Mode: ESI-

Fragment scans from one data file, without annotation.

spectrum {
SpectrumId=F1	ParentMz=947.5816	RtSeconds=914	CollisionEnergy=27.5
peak_mz	Abundance
112.986	100
113.989	4
}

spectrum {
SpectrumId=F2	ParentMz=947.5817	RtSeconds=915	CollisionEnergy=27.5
peak_mz	Abundance
112.986	100
113.989	5
}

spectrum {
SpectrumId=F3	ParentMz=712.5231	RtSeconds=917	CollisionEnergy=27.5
peak_mz	Abundance
68.911	100
}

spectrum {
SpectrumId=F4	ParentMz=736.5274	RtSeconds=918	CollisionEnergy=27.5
peak_mz	Abundance
303.232	100
227.202	55
98.336	42
}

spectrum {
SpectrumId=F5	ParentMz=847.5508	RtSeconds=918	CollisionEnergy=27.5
peak_mz	Abundance
112.986	100
98.335	5
61.988	5
113.989	5
}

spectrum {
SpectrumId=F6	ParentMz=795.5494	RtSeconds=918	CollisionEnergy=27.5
peak_mz	Abundance
61.988	100
283.264	32
303.233	32
304.236	22
284.267	20
281.248	10
78.959	7
259.242	6
255.234	5
282.253	5
}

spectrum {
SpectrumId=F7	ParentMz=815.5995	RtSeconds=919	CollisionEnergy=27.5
peak_mz	Abundance
279.233	100
280.236	42
98.334	37
}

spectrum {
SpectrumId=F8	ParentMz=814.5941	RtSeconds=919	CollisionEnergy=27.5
peak_mz	Abundance
279.233	100
98.336	20
}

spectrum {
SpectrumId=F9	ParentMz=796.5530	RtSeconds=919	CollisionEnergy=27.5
peak_mz	Abundance
61.988	100
98.337	10
}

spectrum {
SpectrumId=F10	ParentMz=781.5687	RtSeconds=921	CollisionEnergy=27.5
peak_mz	Abundance
256.236	100
255.233	96
257.239	60
98.335	19
}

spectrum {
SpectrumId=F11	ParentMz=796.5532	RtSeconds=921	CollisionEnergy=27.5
peak_mz	Abundance
61.988	100
281.248	8
}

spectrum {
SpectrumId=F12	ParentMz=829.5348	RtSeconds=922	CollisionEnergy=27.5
peak_mz	Abundance
303.233	100
283.264	97
281.248	64
279.233	42
61.988	41
305.248	30
307.264	30
255.233	25
306.252	24
256.236	13
}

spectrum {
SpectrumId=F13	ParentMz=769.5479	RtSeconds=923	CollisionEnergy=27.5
peak_mz	Abundance
304.236	100
284.268	99
305.239	73
283.264	61
303.233	58
285.270	56
306.242	27
78.959	24
286.274	19
305.249	19
}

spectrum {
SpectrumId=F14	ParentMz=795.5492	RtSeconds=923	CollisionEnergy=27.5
peak_mz	Abundance
61.988	100
255.233	5
}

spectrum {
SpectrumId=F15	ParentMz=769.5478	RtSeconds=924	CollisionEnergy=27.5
peak_mz	Abundance
284.267	100
304.236	93
305.239	68
285.271	64
303.232	58
283.264	51
78.959	25
140.012	23
286.274	19
306.243	17
}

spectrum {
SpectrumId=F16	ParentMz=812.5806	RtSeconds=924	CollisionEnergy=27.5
peak_mz	Abundance
303.233	100
98.334	98
}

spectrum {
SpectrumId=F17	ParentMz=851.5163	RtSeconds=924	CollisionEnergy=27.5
peak_mz	Abundance
61.988	100
98.336	43
}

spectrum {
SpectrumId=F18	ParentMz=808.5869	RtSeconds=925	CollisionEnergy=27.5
peak_mz	Abundance
282.252	100
283.255	70
281.248	53
}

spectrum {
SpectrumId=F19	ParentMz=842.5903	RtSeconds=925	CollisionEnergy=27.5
peak_mz	Abundance
305.249	100
}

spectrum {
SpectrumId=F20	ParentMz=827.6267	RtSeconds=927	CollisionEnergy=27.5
peak_mz	Abundance
78.959	100
98.337	74
}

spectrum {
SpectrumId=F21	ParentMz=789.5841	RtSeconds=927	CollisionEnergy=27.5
peak_mz	Abundance
279.233	100
283.266	79
280.236	72
327.233	35
}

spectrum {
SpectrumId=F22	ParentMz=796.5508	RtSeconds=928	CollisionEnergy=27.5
peak_mz	Abundance
61.988	100
281.248	18
304.236	17
303.232	15
283.263	14
284.267	13
255.233	10
}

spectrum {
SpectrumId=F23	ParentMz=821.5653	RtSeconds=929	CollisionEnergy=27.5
peak_mz	Abundance
61.988	100
}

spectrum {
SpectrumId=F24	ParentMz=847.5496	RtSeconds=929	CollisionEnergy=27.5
peak_mz	Abundance
112.986	100
61.988	20
113.989	7
98.336	5
}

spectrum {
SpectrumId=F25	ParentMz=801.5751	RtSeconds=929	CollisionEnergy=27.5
peak_mz	Abundance
281.250	100
279.232	89
}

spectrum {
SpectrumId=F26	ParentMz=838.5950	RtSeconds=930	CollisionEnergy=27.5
peak_mz	Abundance
303.233	100
98.334	62
}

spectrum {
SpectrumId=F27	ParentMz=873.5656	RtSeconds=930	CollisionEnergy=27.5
peak_mz	Abundance
112.986	100
61.988	17
113.989	5
98.335	2
}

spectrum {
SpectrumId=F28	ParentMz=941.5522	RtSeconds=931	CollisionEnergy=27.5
peak_mz	Abundance
112.986	100
129.976	11
}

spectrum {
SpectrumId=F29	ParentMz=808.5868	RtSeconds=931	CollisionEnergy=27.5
peak_mz	Abundance
282.252	100
283.255	70
98.334	70
}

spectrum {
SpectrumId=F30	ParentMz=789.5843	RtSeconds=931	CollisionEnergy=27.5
peak_mz	Abundance
283.266	100
327.233	40
279.233	28
283.242	18
280.236	18
78.959	15
140.012	13
255.233	10
196.037	8
}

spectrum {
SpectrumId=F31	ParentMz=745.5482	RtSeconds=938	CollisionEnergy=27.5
peak_mz	Abundance
281.248	100
282.252	79
255.233	51
256.236	29
280.236	23
279.233	17
284.268	10
78.959	8
283.263	7
}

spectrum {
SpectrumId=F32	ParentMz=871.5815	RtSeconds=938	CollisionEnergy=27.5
peak_mz	Abundance
61.988	100
112.986	25
}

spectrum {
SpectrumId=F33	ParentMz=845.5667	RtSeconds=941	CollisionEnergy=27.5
peak_mz	Abundance
112.986	100
303.233	23
}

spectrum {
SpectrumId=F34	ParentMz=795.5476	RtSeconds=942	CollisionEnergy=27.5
peak_mz	Abundance
61.988	100
283.264	100
303.233	99
304.236	76
284.268	56
78.959	21
259.243	14
168.043	12
260.247	10
}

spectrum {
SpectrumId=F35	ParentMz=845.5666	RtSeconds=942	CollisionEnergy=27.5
peak_mz	Abundance
112.986	100
98.333	21
303.233	19
}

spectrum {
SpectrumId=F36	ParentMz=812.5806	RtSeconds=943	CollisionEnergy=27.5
peak_mz	Abundance
280.236	100
}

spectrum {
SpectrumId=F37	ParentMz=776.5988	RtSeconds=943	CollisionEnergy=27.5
peak_mz	Abundance
331.264	100
78.959	32
140.012	10
}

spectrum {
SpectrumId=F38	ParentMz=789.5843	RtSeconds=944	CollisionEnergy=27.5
peak_mz	Abundance
279.233	100
280.237	88
}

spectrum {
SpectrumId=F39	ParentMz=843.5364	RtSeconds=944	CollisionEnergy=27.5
peak_mz	Abundance
112.986	100
98.337	69
}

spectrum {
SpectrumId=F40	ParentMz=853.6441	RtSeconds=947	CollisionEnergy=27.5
peak_mz	Abundance
303.233	100
283.264	91
259.243	15
78.959	10
168.043	8
224.069	5
205.196	4
508.340	4
794.570	3
}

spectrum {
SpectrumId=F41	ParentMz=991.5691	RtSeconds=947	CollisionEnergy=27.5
peak_mz	Abundance
112.986	100
180.973	9
113.989	5
98.334	4
}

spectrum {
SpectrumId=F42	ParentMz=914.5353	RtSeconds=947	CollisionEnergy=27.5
peak_mz	Abundance
112.986	100
104.954	32
102.957	13
98.337	12
}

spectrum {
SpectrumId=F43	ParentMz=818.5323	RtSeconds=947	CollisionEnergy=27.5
peak_mz	Abundance
283.265	100
331.263	68
98.335	52
}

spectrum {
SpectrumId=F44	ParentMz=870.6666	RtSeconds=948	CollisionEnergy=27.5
peak_mz	Abundance
61.988	100
112.986	12
}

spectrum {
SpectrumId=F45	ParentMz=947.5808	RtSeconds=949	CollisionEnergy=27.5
peak_mz	Abundance
112.986	100
98.335	10
}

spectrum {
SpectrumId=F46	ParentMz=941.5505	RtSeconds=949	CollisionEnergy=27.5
peak_mz	Abundance
112.986	100
129.976	12
98.334	11
}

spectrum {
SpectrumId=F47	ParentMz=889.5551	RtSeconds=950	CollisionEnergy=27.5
peak_mz	Abundance
61.988	100
129.976	62
102.957	35
98.336	23
}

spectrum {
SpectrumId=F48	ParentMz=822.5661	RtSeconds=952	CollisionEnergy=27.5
peak_mz	Abundance
61.988	100
279.233	74
283.264	24
98.335	21
}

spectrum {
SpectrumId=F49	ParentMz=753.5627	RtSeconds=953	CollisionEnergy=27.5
peak_mz	Abundance
332.268	100
331.264	99
98.336	62
}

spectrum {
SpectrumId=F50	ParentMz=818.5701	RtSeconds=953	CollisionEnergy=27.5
peak_mz	Abundance
283.266	100
331.264	43
}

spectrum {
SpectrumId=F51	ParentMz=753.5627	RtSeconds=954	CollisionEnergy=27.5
peak_mz	Abundance
332.267	100
331.264	97
98.336	81
}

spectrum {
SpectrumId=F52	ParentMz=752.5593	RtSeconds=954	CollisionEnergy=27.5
peak_mz	Abundance
331.264	100
98.335	12
}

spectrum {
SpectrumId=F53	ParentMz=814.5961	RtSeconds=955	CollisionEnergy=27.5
peak_mz	Abundance
305.249	100
279.234	39
}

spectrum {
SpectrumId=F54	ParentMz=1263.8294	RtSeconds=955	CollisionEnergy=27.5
peak_mz	Abundance
290.088	100
87.009	99
98.333	48
}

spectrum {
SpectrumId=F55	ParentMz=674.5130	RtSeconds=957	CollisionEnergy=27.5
peak_mz	Abundance
255.233	100
98.335	14
}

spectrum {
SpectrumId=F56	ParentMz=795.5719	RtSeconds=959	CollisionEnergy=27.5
peak_mz	Abundance
61.988	100
283.264	57
303.234	38
284.266	36
304.235	28
281.248	26
282.252	20
}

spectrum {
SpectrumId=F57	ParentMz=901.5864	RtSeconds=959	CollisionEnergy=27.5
peak_mz	Abundance
112.986	100
98.336	20
}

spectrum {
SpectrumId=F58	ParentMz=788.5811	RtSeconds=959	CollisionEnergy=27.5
peak_mz	Abundance
279.232	100
283.264	60
}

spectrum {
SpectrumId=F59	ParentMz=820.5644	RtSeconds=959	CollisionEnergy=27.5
peak_mz	Abundance
279.233	100
283.264	43
61.988	43
281.248	13
}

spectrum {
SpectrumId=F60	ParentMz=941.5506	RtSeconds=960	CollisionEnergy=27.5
peak_mz	Abundance
112.986	100
98.334	17
}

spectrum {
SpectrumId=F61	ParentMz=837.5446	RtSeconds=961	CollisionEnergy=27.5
peak_mz	Abundance
305.248	100
306.252	87
283.264	60
98.337	48
}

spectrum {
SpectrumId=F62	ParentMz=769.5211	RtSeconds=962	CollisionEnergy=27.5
peak_mz	Abundance
305.248	100
306.252	78
283.264	69
284.268	38
78.959	11
279.232	10
140.012	10
281.248	6
196.038	6
282.251	6
}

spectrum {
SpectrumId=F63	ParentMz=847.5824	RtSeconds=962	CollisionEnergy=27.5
peak_mz	Abundance
61.988	100
112.986	17
98.335	2
}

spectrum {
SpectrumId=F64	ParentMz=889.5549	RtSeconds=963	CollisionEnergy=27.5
peak_mz	Abundance
102.957	100
61.988	45
129.976	43
}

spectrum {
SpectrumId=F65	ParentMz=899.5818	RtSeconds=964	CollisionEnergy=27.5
peak_mz	Abundance
112.986	100
113.989	6
}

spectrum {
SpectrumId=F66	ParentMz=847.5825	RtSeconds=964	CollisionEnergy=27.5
peak_mz	Abundance
61.988	100
112.986	15
}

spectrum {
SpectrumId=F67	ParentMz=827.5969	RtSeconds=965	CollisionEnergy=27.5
peak_mz	Abundance
279.234	100
255.233	90
}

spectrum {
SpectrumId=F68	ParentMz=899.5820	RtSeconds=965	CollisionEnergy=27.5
peak_mz	Abundance
112.986	100
113.989	4
68.889	3
}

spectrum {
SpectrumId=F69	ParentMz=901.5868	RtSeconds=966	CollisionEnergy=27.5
peak_mz	Abundance
112.986	100
114.990	18
116.929	16
113.989	13
}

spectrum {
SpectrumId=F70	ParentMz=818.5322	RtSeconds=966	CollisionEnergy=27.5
peak_mz	Abundance
303.233	100
295.264	56
281.249	47
255.233	38
61.988	28
269.250	19
283.266	16
259.242	15
78.959	14
}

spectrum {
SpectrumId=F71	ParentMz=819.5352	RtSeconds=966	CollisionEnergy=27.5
peak_mz	Abundance
304.236	100
303.232	94
98.335	78
61.988	64
}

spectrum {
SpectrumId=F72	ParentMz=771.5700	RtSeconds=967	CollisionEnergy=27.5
peak_mz	Abundance
279.233	100
280.236	71
283.264	39
284.267	27
78.959	9
255.233	6
}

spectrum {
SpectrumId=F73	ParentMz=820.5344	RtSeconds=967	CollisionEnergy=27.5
peak_mz	Abundance
279.233	100
283.264	53
304.236	15
78.959	14
61.988	14
303.233	12
281.248	12
}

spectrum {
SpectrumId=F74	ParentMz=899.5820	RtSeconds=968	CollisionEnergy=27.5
peak_mz	Abundance
112.986	100
113.989	4
}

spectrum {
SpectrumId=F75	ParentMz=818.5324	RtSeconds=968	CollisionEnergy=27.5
peak_mz	Abundance
303.233	100
281.248	32
295.264	28
78.959	20
255.233	19
259.243	15
269.249	13
283.266	9
61.988	9
68.885	8
}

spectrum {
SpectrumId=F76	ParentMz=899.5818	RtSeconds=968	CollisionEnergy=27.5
peak_mz	Abundance
112.986	100
113.989	4
}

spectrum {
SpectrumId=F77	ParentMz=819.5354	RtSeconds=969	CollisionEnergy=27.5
peak_mz	Abundance
295.264	100
281.249	100
61.988	97
303.233	88
279.232	84
304.237	72
282.252	71
}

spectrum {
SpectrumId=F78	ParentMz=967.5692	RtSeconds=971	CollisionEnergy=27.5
peak_mz	Abundance
112.986	100
180.973	8
113.989	5
115.921	5
158.976	3
}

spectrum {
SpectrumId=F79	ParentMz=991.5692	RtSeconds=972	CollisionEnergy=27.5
peak_mz	Abundance
112.986	100
180.973	9
98.333	7
}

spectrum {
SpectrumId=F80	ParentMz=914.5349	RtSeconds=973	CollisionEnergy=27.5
peak_mz	Abundance
112.986	100
102.957	18
129.976	15
128.959	15
}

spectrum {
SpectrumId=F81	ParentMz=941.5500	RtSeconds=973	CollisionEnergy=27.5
peak_mz	Abundance
112.986	100
129.976	23
}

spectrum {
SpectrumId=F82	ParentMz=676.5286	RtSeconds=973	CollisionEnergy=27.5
peak_mz	Abundance
255.233	100
98.335	17
}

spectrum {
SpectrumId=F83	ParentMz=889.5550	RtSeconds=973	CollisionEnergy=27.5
peak_mz	Abundance
102.957	100
61.988	51
129.976	39
}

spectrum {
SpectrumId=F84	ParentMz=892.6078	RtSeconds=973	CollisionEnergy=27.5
peak_mz	Abundance
98.335	100
297.280	86
}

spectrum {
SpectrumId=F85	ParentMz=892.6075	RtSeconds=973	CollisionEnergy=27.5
peak_mz	Abundance
98.335	100
297.279	73
}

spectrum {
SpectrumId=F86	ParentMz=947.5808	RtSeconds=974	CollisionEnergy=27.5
peak_mz	Abundance
112.986	100
98.336	15
}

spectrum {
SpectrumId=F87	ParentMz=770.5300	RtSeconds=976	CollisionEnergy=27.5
peak_mz	Abundance
279.233	100
283.264	36
281.248	9
255.233	8
78.959	6
306.252	4
305.249	3
307.260	3
168.043	3
224.069	2
}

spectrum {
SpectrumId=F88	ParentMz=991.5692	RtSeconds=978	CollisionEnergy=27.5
peak_mz	Abundance
112.986	100
98.336	9
180.973	9
}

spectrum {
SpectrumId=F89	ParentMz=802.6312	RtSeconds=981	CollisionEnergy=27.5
peak_mz	Abundance
279.233	100
255.234	36
115.921	29
158.975	14
}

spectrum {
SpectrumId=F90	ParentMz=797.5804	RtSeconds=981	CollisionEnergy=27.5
peak_mz	Abundance
283.263	100
284.267	88
305.247	86
306.251	78
332.268	74
}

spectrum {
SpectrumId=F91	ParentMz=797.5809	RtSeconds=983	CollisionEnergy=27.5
peak_mz	Abundance
305.249	100
283.264	77
284.268	77
306.252	71
}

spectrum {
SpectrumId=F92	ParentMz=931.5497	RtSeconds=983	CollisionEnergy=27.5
peak_mz	Abundance
98.336	100
112.986	96
}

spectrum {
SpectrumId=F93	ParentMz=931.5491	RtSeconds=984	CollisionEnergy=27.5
peak_mz	Abundance
283.263	100
}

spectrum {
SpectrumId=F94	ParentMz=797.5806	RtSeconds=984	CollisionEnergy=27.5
peak_mz	Abundance
284.267	100
283.265	80
305.248	65
332.268	60
}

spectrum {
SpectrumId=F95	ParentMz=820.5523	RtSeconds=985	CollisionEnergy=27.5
peak_mz	Abundance
283.264	100
279.233	89
303.232	54
357.280	54
61.988	21
78.959	21
}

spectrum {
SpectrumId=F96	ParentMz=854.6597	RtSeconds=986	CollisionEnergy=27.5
peak_mz	Abundance
303.233	100
283.264	91
259.243	16
304.237	9
78.959	9
168.043	9
224.069	7
284.267	7
283.234	7
303.265	6
}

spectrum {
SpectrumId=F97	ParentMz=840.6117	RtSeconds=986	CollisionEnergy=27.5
peak_mz	Abundance
331.264	100
305.248	69
98.335	53
}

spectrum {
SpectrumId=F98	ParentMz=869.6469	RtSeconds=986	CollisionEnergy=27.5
peak_mz	Abundance
61.988	100
112.986	16
}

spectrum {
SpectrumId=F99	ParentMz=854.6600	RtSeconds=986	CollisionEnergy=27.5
peak_mz	Abundance
303.233	100
283.264	81
259.243	13
78.959	12
224.069	7
168.043	7
284.267	6
205.197	5
623.259	4
750.626	4
}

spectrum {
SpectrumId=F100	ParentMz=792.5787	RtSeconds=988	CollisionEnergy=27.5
peak_mz	Abundance
255.233	100
269.248	65
283.266	43
329.249	26
}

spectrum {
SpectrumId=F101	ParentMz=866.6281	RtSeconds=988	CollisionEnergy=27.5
peak_mz	Abundance
331.264	100
98.334	79
}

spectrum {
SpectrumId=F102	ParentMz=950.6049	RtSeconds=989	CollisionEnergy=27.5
peak_mz	Abundance
112.986	100
98.336	13
}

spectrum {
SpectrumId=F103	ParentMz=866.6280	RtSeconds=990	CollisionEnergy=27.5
peak_mz	Abundance
98.336	100
331.265	79
}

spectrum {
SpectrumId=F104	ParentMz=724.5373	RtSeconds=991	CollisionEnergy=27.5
peak_mz	Abundance
115.921	100
158.976	49
116.921	25
}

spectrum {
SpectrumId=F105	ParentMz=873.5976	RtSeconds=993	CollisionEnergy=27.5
peak_mz	Abundance
61.988	100
112.986	62
98.334	4
}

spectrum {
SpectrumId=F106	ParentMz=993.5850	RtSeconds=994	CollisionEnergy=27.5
peak_mz	Abundance
112.986	100
180.973	8
113.989	5
68.895	3
}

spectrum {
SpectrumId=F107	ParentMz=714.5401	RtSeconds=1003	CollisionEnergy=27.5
peak_mz	Abundance
98.335	100
281.250	91
}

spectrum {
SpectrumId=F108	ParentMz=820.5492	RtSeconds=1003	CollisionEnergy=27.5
peak_mz	Abundance
303.233	100
305.248	80
283.264	73
337.311	72
279.233	60
357.280	42
333.279	42
61.988	37
78.959	33
}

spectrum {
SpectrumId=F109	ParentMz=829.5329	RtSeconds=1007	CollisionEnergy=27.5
peak_mz	Abundance
279.232	100
283.265	38
61.988	27
281.249	24
}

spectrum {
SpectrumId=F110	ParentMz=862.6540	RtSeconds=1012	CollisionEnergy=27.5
peak_mz	Abundance
98.336	100
303.231	87
311.295	86
}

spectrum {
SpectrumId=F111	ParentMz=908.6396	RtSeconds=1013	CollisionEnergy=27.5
peak_mz	Abundance
112.986	100
98.334	15
}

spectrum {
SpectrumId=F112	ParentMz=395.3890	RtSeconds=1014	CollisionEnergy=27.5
peak_mz	Abundance
395.389	100
}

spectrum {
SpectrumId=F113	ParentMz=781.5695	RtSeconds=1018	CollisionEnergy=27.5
peak_mz	Abundance
61.988	100
98.334	26
}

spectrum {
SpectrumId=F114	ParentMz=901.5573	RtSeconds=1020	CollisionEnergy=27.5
peak_mz	Abundance
112.986	100
113.989	5
}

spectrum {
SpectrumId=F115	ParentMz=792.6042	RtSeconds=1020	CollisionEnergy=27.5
peak_mz	Abundance
255.233	100
256.236	53
269.249	31
}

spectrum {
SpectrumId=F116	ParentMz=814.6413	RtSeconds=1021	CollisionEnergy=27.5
peak_mz	Abundance
98.337	100
71.014	87
}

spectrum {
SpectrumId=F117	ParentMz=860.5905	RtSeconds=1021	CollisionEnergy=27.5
peak_mz	Abundance
112.986	100
98.336	14
113.989	12
}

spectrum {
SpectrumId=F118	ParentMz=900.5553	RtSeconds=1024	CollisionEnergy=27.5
peak_mz	Abundance
112.986	100
}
